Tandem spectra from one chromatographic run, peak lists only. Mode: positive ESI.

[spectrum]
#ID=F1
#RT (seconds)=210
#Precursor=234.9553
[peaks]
155.9158, 8.5
180.9858, 14.1
185.0815, 20.2
189.0477, 14.7
207.0543, 17.9
215.0628, 10.2
216.9448, 45.5
218.1572, 16.0
219.0501, 12.3
234.9525, 100.0

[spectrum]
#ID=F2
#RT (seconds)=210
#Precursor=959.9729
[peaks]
291.1047, 7.2
461.1514, 9.7
461.7824, 9.3
651.6974, 17.3
695.3303, 17.5
704.9540, 12.7
723.7253, 11.5
824.6669, 6.7
867.3560, 13.4
886.6520, 9.7
923.0189, 7.6
926.2697, 5.6
958.0107, 9.2
959.9589, 100.0

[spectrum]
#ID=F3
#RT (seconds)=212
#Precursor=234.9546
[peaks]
116.1105, 23.0
158.9090, 21.0
174.0332, 18.1
200.9505, 19.2
202.9475, 11.1
207.0260, 17.2
207.0543, 14.8
208.9297, 15.7
216.9335, 11.9
216.9984, 11.3
218.9622, 2.4
219.0607, 21.4
228.9306, 15.7
234.9527, 100.0

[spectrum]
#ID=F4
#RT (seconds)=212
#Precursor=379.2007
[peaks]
181.0499, 22.0
233.1038, 14.9
243.0018, 13.6
245.8715, 29.9
291.1469, 14.2
297.0718, 17.1
320.9005, 13.6
336.9232, 15.6
343.3637, 16.9
348.9135, 17.1
357.8726, 17.5
369.3944, 15.7
376.8633, 19.5
379.1957, 100.0

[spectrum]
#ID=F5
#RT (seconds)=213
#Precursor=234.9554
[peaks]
162.9339, 5.6
173.0495, 7.1
191.0593, 7.1
198.9308, 10.3
207.0539, 4.5
209.0720, 11.7
210.0780, 6.3
211.9585, 7.7
212.9150, 11.3
212.9527, 5.1
216.9418, 5.6
217.1353, 8.2
219.0611, 7.4
234.9534, 100.0

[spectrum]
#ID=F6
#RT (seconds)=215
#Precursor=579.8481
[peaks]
89.0623, 17.1
133.0868, 100.0
135.0084, 16.4
177.1089, 45.9
218.0958, 20.3
221.1399, 27.5
239.1454, 16.7
276.1649, 17.9
277.1027, 17.7
324.8495, 19.3
369.0487, 18.0
395.8195, 18.0
523.9333, 19.5
566.2563, 18.8

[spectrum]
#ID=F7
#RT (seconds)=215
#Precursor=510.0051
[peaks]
89.0624, 57.0
133.0865, 53.9
217.1112, 42.9
250.1411, 31.6
292.1732, 34.3
305.8365, 29.5
343.0916, 25.2
356.1849, 25.2
428.9135, 27.1
432.9424, 25.0
437.2323, 30.2
484.3097, 25.2
507.4937, 100.0
508.4905, 30.7

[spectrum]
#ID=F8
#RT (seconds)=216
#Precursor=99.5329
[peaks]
79.0177, 83.1
88.0264, 86.6
97.0279, 100.0
97.1104, 13.4

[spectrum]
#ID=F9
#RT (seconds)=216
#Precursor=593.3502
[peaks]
87.0461, 12.0
89.0603, 43.8
133.0862, 100.0
166.0900, 11.5
177.1120, 27.7
199.1238, 15.4
221.1401, 22.3
232.1246, 14.1
254.1427, 30.0
283.1700, 11.2
329.8808, 9.7
415.2595, 10.2
467.9306, 9.1
516.1206, 9.1

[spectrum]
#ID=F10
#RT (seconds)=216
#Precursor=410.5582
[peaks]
89.0590, 93.6
133.0881, 70.2
133.1124, 40.4
174.0871, 30.5
177.1125, 100.0
189.0444, 59.6
196.0853, 32.9
221.1406, 56.5
283.1725, 99.5
297.8985, 33.3
321.1264, 33.6
349.1887, 35.0
398.2011, 32.1
408.8788, 83.9

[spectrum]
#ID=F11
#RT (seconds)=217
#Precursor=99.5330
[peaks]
79.0157, 38.3
88.0273, 100.0
88.1243, 15.2
90.0198, 34.4
91.0083, 36.9
97.0299, 40.4

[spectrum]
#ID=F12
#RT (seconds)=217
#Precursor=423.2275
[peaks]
89.0609, 53.1
166.0890, 35.3
174.0717, 43.4
207.0567, 53.5
233.0695, 100.0
251.0781, 44.7
262.1246, 37.7
277.0973, 88.9
298.1679, 32.5
321.1232, 39.9
327.1967, 39.3
349.1835, 32.9
402.8067, 33.8
417.9025, 34.9

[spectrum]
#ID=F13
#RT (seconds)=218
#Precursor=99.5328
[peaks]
79.0182, 44.4
82.0143, 10.2
88.0235, 100.0
97.0300, 96.7

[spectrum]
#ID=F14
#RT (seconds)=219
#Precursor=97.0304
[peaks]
97.0082, 100.0

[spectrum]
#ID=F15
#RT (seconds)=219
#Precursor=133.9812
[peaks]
74.9771, 33.6
124.9731, 100.0
133.9804, 67.8

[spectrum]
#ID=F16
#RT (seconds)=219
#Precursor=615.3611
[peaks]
137.0643, 34.2
177.1102, 100.0
219.1267, 30.1
251.0838, 44.7
283.1744, 44.1
368.8796, 35.1
382.8483, 38.2
437.1177, 32.3
451.7321, 41.6
513.7853, 32.9
569.1564, 31.4
579.7211, 33.5
611.3549, 46.0
613.3627, 48.4

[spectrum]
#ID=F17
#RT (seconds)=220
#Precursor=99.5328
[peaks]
79.0211, 38.6
88.0238, 100.0
97.0275, 85.0

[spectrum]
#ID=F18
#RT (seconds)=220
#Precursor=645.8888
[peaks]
89.0598, 52.5
117.0888, 14.9
133.0856, 100.0
175.1019, 11.3
177.1143, 36.8
221.1350, 26.9
233.0741, 10.7
239.1499, 24.4
243.1498, 14.9
265.1716, 14.1
283.1759, 11.7
327.2025, 23.2
644.3231, 10.9
645.8795, 46.6

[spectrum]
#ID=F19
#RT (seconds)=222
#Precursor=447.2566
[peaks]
89.0619, 96.1
107.0934, 14.4
124.0761, 17.5
131.0688, 12.3
133.0884, 97.2
166.0886, 26.0
174.0761, 24.0
177.1124, 100.0
199.1248, 18.1
221.1440, 29.0
239.1445, 12.6
251.0770, 12.8
271.9226, 18.6
283.1766, 49.5

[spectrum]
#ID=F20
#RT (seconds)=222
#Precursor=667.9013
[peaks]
89.0600, 68.9
124.0825, 23.6
133.0879, 100.0
134.0881, 45.2
177.1123, 79.2
221.1404, 30.6
283.1735, 33.9
303.1113, 23.8
451.2550, 26.4
478.8079, 23.8
505.5122, 22.2
535.8328, 26.0
581.1242, 22.8
667.8986, 73.0

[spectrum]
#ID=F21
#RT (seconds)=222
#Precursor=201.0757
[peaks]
165.0230, 4.7
166.9559, 2.7
169.0988, 4.4
183.1466, 2.9
184.9693, 11.0
191.9501, 6.3
198.9017, 2.9
199.0732, 5.4
201.0740, 100.0

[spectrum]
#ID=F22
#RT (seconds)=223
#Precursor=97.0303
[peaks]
87.0031, 100.0

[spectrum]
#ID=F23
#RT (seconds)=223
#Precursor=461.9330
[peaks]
87.0448, 15.2
89.0619, 93.2
133.0875, 100.0
166.0901, 40.6
177.1138, 85.5
188.1077, 13.3
210.1174, 19.4
221.1351, 24.2
232.1274, 22.2
277.0901, 20.0
283.1783, 29.8
284.1354, 13.3
332.8639, 13.1
428.8574, 17.5

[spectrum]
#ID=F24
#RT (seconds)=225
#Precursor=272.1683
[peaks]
88.0776, 13.0
165.0717, 10.0
167.0857, 100.0
168.0876, 11.0
183.0827, 4.7
234.9525, 4.6
252.9635, 6.3

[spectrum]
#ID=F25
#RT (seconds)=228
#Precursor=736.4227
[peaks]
89.0598, 26.1
133.0867, 42.3
177.1114, 42.8
221.1375, 19.0
225.0746, 17.0
301.0515, 15.2
331.1929, 19.6
545.9903, 19.9
557.2010, 17.9
568.7131, 21.0
635.3705, 16.5
656.8110, 16.2
719.8146, 16.0
736.4161, 100.0

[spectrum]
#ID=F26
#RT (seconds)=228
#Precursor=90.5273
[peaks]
79.0195, 21.4
88.0227, 100.0

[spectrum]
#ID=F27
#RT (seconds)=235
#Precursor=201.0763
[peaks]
109.0992, 8.5
141.9596, 6.6
160.9663, 6.2
164.9733, 8.5
169.0373, 9.1
176.9856, 1.5
177.9536, 8.7
182.9642, 9.2
184.9401, 5.9
184.9802, 3.8
191.9425, 6.4
193.9469, 10.5
194.9870, 4.6
201.0751, 100.0

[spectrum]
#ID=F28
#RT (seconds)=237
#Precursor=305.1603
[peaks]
170.9944, 9.7
182.9568, 8.1
222.9353, 7.2
223.0661, 6.6
245.1107, 8.3
245.1540, 40.3
262.9196, 6.4
268.1492, 7.8
280.0798, 7.9
283.1960, 7.3
293.1248, 8.4
300.9033, 6.3
303.1507, 8.1
305.1591, 100.0

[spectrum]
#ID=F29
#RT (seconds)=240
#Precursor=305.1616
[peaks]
119.0052, 53.4
137.0606, 38.8
155.0164, 32.8
169.1593, 46.1
209.0509, 43.0
211.0651, 66.1
223.0564, 27.9
245.1508, 100.0
278.1102, 25.5
279.8846, 34.6
281.0499, 26.1
286.9420, 43.6
303.1384, 61.2
303.1963, 59.4

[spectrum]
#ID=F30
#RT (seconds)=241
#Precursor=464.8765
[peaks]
152.0575, 55.2
253.9102, 54.4
277.8665, 66.9
296.8465, 51.2
314.8521, 76.6
332.8611, 50.8
374.8181, 74.6
392.8279, 54.1
394.8293, 52.4
428.8607, 96.8
429.8584, 57.3
446.8599, 98.8
448.8654, 100.0
463.2700, 65.7

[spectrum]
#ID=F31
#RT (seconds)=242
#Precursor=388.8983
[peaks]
274.8948, 37.3
275.0883, 23.0
292.9056, 49.4
316.8514, 89.3
317.8636, 27.9
328.8887, 24.5
330.3846, 42.9
332.8647, 32.8
350.8777, 27.2
368.8777, 21.7
370.8851, 62.3
371.4047, 22.5
371.8780, 21.5
388.8926, 100.0

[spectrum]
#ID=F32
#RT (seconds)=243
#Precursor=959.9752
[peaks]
233.0822, 16.2
421.2321, 16.8
476.6752, 23.1
528.2441, 17.7
559.3688, 21.1
597.9921, 16.2
627.7527, 16.4
652.1925, 17.3
741.6521, 19.1
748.0942, 18.1
860.6073, 16.2
871.2904, 22.2
888.5671, 20.8
959.9716, 100.0

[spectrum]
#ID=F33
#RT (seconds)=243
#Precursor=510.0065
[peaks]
133.0862, 100.0
155.0142, 32.7
177.1176, 39.2
229.9221, 28.9
237.1700, 26.6
283.1795, 27.4
388.8928, 27.6
424.1235, 26.9
432.0297, 33.9
498.0853, 28.6
498.2744, 28.9
498.4959, 49.0
507.5077, 52.2
508.0032, 40.7

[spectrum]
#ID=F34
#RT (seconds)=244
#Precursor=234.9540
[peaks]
155.9185, 40.5
187.0321, 36.7
189.0446, 65.9
198.9236, 77.3
202.9544, 47.6
207.0556, 100.0
219.0610, 83.7
220.2081, 17.3
226.9327, 58.9
233.1182, 11.3

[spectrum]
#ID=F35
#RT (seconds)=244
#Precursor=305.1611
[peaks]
107.0844, 9.3
139.0415, 9.4
206.8870, 10.9
211.1096, 8.4
242.8414, 9.6
243.0926, 9.3
254.1436, 8.4
281.9447, 9.0
282.9901, 6.9
286.2884, 9.1
286.9285, 9.5
297.0447, 6.8
303.1119, 6.6
305.1568, 100.0

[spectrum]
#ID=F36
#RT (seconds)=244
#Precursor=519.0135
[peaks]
236.1314, 22.2
283.1782, 18.7
381.1982, 22.0
390.8909, 20.4
450.7580, 20.7
460.3669, 19.1
470.1108, 19.4
475.9672, 21.8
481.4833, 18.7
498.4917, 79.2
507.4027, 22.2
507.4972, 100.0
516.5147, 22.8
517.3184, 23.3

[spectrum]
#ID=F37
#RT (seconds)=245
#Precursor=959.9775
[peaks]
323.0851, 77.4
357.0692, 81.8
362.0733, 68.6
466.6767, 73.0
529.6243, 71.5
647.2252, 81.8
679.0590, 89.8
714.7109, 74.4
808.7339, 100.0
821.5090, 73.0
844.9118, 75.2
943.6218, 71.5
952.3342, 81.0
958.3113, 95.6

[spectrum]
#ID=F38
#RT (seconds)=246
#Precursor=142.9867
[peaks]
83.0206, 38.6
84.9588, 82.9
120.9988, 26.9
124.9747, 49.0
125.1244, 6.2
125.9859, 41.9
126.9975, 22.1
133.9799, 46.3
134.8768, 8.6
134.9760, 67.8
138.9986, 35.4
142.9828, 100.0

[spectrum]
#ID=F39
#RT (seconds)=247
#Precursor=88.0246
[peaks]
79.0172, 100.0
88.0226, 61.3

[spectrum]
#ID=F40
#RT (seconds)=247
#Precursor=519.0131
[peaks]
102.0618, 18.0
134.0958, 23.6
215.1013, 21.7
390.3459, 18.5
421.8292, 22.9
429.8487, 26.2
451.4839, 19.7
464.8169, 18.3
492.0992, 22.1
498.4908, 100.0
505.2417, 24.7
507.5072, 84.7
508.0027, 19.3
517.3050, 26.8

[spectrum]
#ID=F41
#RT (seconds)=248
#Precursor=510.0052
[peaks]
143.1043, 24.7
331.1891, 21.1
333.1930, 23.0
387.6969, 21.7
438.7516, 21.7
448.6953, 21.1
470.7941, 30.4
491.1375, 32.8
492.9964, 27.4
498.4917, 100.0
499.0376, 32.1
507.5012, 66.8
507.5426, 21.3
507.9923, 34.0

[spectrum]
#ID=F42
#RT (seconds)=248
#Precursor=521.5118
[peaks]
258.1213, 25.8
451.4961, 39.0
459.1843, 24.6
474.9644, 22.0
478.2908, 23.8
496.6545, 24.6
498.4846, 24.6
499.0002, 26.0
502.3140, 27.6
507.4988, 100.0
507.9997, 36.6
514.2785, 29.4
516.4991, 21.8
519.3009, 62.2

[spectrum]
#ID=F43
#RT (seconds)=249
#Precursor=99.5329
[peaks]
79.0185, 13.1
88.0238, 100.0
91.0283, 12.9
97.0281, 66.7

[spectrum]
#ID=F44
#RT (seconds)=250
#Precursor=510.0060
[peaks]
89.0596, 45.8
133.0818, 24.6
137.0673, 29.4
225.0769, 25.0
311.1512, 24.3
349.1035, 25.4
362.8463, 29.2
423.2826, 23.7
445.7781, 27.4
476.9062, 24.1
482.7516, 27.6
498.4966, 80.5
507.4992, 100.0
508.4778, 29.4

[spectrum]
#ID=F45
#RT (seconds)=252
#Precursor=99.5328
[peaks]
79.0188, 45.0
88.0237, 100.0
89.0250, 17.0
92.0992, 18.7
97.0073, 10.2
97.0315, 27.7

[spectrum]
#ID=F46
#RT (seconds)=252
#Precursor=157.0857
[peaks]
133.9800, 11.6
138.9896, 2.4
140.1121, 4.5
142.9849, 12.4
147.0487, 5.4
154.9921, 5.2
157.0845, 100.0

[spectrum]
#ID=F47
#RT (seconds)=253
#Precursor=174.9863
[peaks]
87.0447, 90.0
137.9809, 80.0
155.9859, 100.0
156.9693, 81.1
158.9660, 57.7

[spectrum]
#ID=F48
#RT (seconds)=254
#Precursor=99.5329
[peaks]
79.0195, 74.2
88.0247, 100.0
97.0276, 44.8

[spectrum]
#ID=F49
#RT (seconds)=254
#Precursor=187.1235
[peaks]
134.9424, 7.1
170.9706, 12.8
187.1215, 100.0

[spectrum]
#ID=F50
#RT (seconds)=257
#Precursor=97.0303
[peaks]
79.0016, 100.0

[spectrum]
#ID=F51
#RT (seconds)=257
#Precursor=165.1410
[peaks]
112.1200, 9.1
122.1025, 34.1
135.9834, 41.2
138.1301, 100.0
138.8708, 5.4
156.1362, 25.3

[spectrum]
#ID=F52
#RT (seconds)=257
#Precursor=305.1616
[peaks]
211.0993, 6.9
212.9196, 7.1
230.8798, 9.1
235.0975, 9.3
236.1252, 9.4
245.0913, 7.0
247.0824, 6.3
252.9035, 6.5
260.9272, 9.3
268.9141, 9.5
270.8810, 8.2
288.9348, 6.4
303.1434, 11.0
305.1582, 100.0

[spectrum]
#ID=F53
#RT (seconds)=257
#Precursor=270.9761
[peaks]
109.1004, 20.2
160.0625, 20.0
187.1204, 24.5
188.0773, 16.9
201.9413, 17.3
215.8958, 26.7
224.8875, 14.5
234.9512, 100.0
235.9475, 20.0
236.9531, 19.0
252.9612, 77.5
253.9074, 17.3
254.9561, 23.5
270.9771, 19.2

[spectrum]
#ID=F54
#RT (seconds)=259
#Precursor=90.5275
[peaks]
79.0188, 98.7
81.5207, 12.7
88.0230, 100.0
88.5268, 53.8

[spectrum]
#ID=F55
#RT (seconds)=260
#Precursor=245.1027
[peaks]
172.1194, 29.9
185.0932, 53.8
191.9417, 63.3
201.0463, 55.5
203.9225, 92.3
209.1975, 63.3
216.9584, 43.6
230.9269, 100.0
232.9312, 77.8
235.1348, 59.8

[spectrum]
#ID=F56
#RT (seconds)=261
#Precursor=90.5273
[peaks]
78.7271, 16.7
79.0196, 58.1
88.0240, 100.0
88.5195, 67.2
89.0182, 19.0

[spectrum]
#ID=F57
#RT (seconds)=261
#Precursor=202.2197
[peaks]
155.9560, 46.2
165.0176, 11.4
172.9768, 39.0
184.1040, 58.1
184.2092, 52.4
184.9663, 100.0
185.0952, 40.5
193.9509, 68.1

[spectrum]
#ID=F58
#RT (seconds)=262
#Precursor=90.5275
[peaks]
79.0178, 100.0
88.0232, 89.1
88.4335, 4.6
88.6220, 8.2
90.5271, 40.4

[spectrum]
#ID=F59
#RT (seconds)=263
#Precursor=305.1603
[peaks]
149.1485, 6.6
171.0354, 11.1
178.9336, 7.4
183.0688, 8.7
207.0548, 7.0
227.0687, 8.6
230.8771, 12.5
244.1864, 6.2
249.9005, 7.9
250.0796, 8.4
255.8805, 8.3
294.1581, 10.3
300.9172, 9.0
305.1571, 100.0

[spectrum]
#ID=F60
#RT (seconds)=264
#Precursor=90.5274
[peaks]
79.0181, 57.0
88.0240, 100.0

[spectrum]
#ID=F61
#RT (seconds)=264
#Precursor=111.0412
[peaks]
79.0178, 16.4
87.0046, 12.6
88.0233, 100.0
93.9707, 11.8
97.0289, 55.2
99.0099, 5.1
100.0308, 19.4
111.0432, 19.4

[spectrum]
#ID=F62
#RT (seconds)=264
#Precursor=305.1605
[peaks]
175.1468, 8.0
202.1148, 6.4
213.8988, 8.9
214.1722, 5.1
241.0338, 2.0
260.9453, 6.1
266.9468, 5.5
274.9673, 4.5
276.9156, 8.7
277.9495, 7.4
282.0059, 7.6
286.9438, 3.7
295.1652, 8.6
305.1580, 100.0

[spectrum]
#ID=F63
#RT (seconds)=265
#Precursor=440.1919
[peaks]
89.0614, 31.3
186.9903, 37.8
189.1651, 21.5
214.9863, 30.2
218.0953, 32.3
268.1584, 24.9
318.8809, 27.1
332.1743, 21.5
354.1649, 21.2
380.6887, 23.0
409.0232, 24.1
410.8680, 21.5
431.1761, 42.3
440.1947, 100.0

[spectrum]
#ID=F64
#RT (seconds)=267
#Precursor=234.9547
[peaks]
157.0880, 19.2
184.9356, 27.4
193.9514, 56.9
198.9243, 21.7
200.9504, 42.8
202.9544, 41.8
203.0094, 33.6
204.9950, 22.6
207.0530, 32.4
211.9844, 25.5
212.9525, 33.3
216.0596, 35.8
216.9356, 22.0
234.9519, 100.0

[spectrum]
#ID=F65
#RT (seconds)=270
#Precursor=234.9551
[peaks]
163.0292, 19.6
170.9711, 9.6
194.9707, 7.4
200.0054, 18.0
212.9171, 18.9
216.9459, 37.8
222.7402, 11.9
225.0607, 8.0
230.0779, 15.4
234.9518, 100.0

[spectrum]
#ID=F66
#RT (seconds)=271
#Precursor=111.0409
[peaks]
79.0225, 66.1
88.0251, 100.0
92.9870, 33.9
96.0123, 43.8
97.0260, 69.0
99.1051, 6.2
104.9905, 28.1
109.0394, 38.0

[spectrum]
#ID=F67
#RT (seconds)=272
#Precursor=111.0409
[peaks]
74.9754, 14.8
79.0180, 33.1
87.0051, 34.9
88.0231, 100.0
97.0285, 24.0
99.0145, 8.8
100.0310, 39.8

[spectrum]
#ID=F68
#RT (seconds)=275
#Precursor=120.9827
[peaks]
83.0346, 4.4
84.9601, 100.0
97.0290, 8.7
102.9712, 47.5
120.9828, 28.1

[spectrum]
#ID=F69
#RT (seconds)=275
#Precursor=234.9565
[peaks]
198.9301, 19.7
207.0511, 5.2
217.0373, 24.1
219.0479, 15.5
221.0536, 19.7
221.9218, 16.7
225.1141, 22.9
227.9568, 9.9
229.0509, 13.5
234.9547, 100.0

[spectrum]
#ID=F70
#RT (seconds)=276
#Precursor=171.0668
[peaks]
106.9655, 66.0
134.9557, 32.5
136.9493, 57.3
152.9500, 100.0
153.0906, 29.9
153.1972, 10.2
162.0101, 51.3

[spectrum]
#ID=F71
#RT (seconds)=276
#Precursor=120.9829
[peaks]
84.9605, 100.0
100.0259, 4.1
102.9692, 23.0
120.9809, 28.1

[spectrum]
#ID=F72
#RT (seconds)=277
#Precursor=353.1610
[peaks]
160.9848, 8.2
163.0513, 8.2
213.0757, 6.5
260.9149, 8.2
272.8868, 10.2
276.0825, 7.1
304.0538, 10.2
306.0825, 7.9
311.0363, 7.9
312.8900, 10.6
326.9031, 7.8
334.0273, 8.8
337.1982, 8.3
353.1592, 100.0

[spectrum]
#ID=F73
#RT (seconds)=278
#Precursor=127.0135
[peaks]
84.9600, 100.0
89.9625, 45.2

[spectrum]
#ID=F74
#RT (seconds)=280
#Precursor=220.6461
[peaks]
162.9449, 5.2
174.9892, 14.8
191.1253, 100.0
200.1317, 50.7
200.9452, 24.5
209.1348, 76.6
210.1315, 48.9
218.1490, 15.0
219.1105, 17.4

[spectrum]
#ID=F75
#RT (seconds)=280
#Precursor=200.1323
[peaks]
93.0709, 29.9
155.9180, 40.7
174.0438, 31.7
176.9821, 28.0
184.9642, 36.6
189.9834, 18.3
191.1235, 100.0
191.8132, 13.8
193.1147, 23.9
194.9912, 40.7

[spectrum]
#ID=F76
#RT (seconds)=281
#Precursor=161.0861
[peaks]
90.9522, 43.8
111.1204, 15.5
134.0144, 44.3
138.0191, 31.5
141.0473, 37.0
143.0179, 48.4
144.0041, 40.2
144.0510, 17.3
145.1050, 37.0
152.0800, 100.0

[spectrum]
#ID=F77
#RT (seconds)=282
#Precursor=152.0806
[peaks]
134.0132, 88.6
138.0182, 57.1
141.0302, 81.9
141.0707, 46.7
150.0764, 100.0

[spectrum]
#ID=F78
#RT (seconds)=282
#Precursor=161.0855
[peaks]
90.9469, 29.8
118.0747, 24.8
125.9893, 22.8
134.9637, 25.6
138.0252, 23.6
143.9992, 100.0
152.0796, 24.1
158.0303, 30.6

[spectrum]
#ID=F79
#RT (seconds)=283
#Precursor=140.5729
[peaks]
84.9596, 100.0
113.9622, 23.9
133.0593, 42.6
138.0223, 59.4
138.9873, 47.1

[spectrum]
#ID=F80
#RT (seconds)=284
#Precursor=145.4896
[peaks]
81.0169, 54.2
84.9615, 28.9
85.9704, 36.8
99.0250, 14.1
104.0087, 54.2
122.0193, 100.0
128.0210, 52.9
129.0180, 28.1

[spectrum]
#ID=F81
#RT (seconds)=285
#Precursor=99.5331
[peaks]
79.0200, 15.1
88.0264, 100.0
96.0127, 16.4
97.0281, 28.1
97.9083, 4.3

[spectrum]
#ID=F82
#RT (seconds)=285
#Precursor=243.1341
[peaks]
164.9607, 24.0
176.9543, 21.8
201.9089, 22.5
203.9988, 32.5
211.9532, 19.1
212.1800, 22.7
212.9724, 24.0
222.0103, 53.5
225.1172, 19.9
227.9235, 20.8
227.9539, 25.8
234.1250, 100.0
240.0251, 51.1
243.1317, 96.3

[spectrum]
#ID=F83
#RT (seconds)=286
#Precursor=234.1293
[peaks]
163.0779, 35.8
166.9301, 35.1
194.9582, 32.1
196.9104, 32.8
198.9358, 30.2
205.0039, 23.1
212.9678, 34.7
216.9446, 100.0
223.9310, 39.2
226.1371, 41.8
229.0851, 28.7
230.1265, 44.4
232.1296, 33.6
234.1264, 35.8

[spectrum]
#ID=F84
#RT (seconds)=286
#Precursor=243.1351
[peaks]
134.0167, 22.4
188.9798, 26.2
193.9560, 36.8
196.9117, 27.4
205.9998, 15.6
221.9246, 26.5
222.0132, 14.6
222.8347, 35.5
230.9335, 18.4
232.1239, 100.0
232.2726, 12.8
232.9293, 26.2
234.1213, 21.8
240.0198, 44.8

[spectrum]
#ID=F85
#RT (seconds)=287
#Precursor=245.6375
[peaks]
182.9338, 68.8
194.9646, 36.8
196.9816, 54.4
197.0607, 67.2
212.2371, 80.0
224.0962, 66.4
226.1323, 100.0
228.9271, 95.2
230.9245, 78.4
231.7701, 61.6
234.1207, 81.6
236.1301, 75.2

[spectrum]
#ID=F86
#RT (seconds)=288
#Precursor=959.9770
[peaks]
143.1208, 12.6
483.8382, 11.3
490.1884, 10.4
618.7366, 9.4
661.3903, 9.1
712.3073, 11.0
724.9832, 12.1
746.9148, 11.4
831.6645, 8.8
838.1441, 10.0
841.0850, 12.6
920.9088, 9.7
943.9830, 10.9
959.9666, 100.0

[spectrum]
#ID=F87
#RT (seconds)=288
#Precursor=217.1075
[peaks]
105.0587, 100.0
145.1025, 56.0
162.9339, 68.1
187.0991, 90.5
205.0077, 41.4
207.0544, 54.3

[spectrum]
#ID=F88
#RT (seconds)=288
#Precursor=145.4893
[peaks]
102.9690, 18.2
103.9594, 17.5
106.9636, 17.8
115.9714, 15.6
124.9903, 21.6
128.9816, 12.1
133.9098, 9.9
133.9540, 15.9
133.9821, 23.0
134.0419, 17.2
142.9837, 100.0

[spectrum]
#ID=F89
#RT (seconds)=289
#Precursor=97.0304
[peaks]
78.9975, 100.0

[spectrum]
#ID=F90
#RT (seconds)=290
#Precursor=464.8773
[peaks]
348.3915, 31.4
351.8703, 46.8
359.8507, 28.8
365.1462, 30.2
368.8807, 44.0
386.9018, 27.0
392.8426, 36.2
393.8310, 28.6
410.8446, 50.8
428.8752, 33.8
429.8519, 35.7
440.8443, 26.0
446.8544, 100.0
464.8722, 43.0

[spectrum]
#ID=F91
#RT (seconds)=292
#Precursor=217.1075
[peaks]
156.0667, 6.5
157.0906, 6.5
182.9339, 7.8
182.9543, 10.6
195.1165, 10.3
198.0510, 5.4
198.9608, 6.4
199.9256, 8.7
199.9674, 5.8
199.9931, 3.7
209.9527, 4.8
217.1060, 100.0

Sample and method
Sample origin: Homo sapiens
Acquired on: maXis
Study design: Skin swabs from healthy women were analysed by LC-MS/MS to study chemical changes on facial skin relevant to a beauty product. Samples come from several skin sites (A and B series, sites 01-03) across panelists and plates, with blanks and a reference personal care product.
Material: facial skin swab
Extract: ethanol-water 1:1
Method: C18 reverse phase, ESI positive, maXis
Clinical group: healthy
Project: Shiseido skin samples
Keywords: skin, beauty products
MassIVE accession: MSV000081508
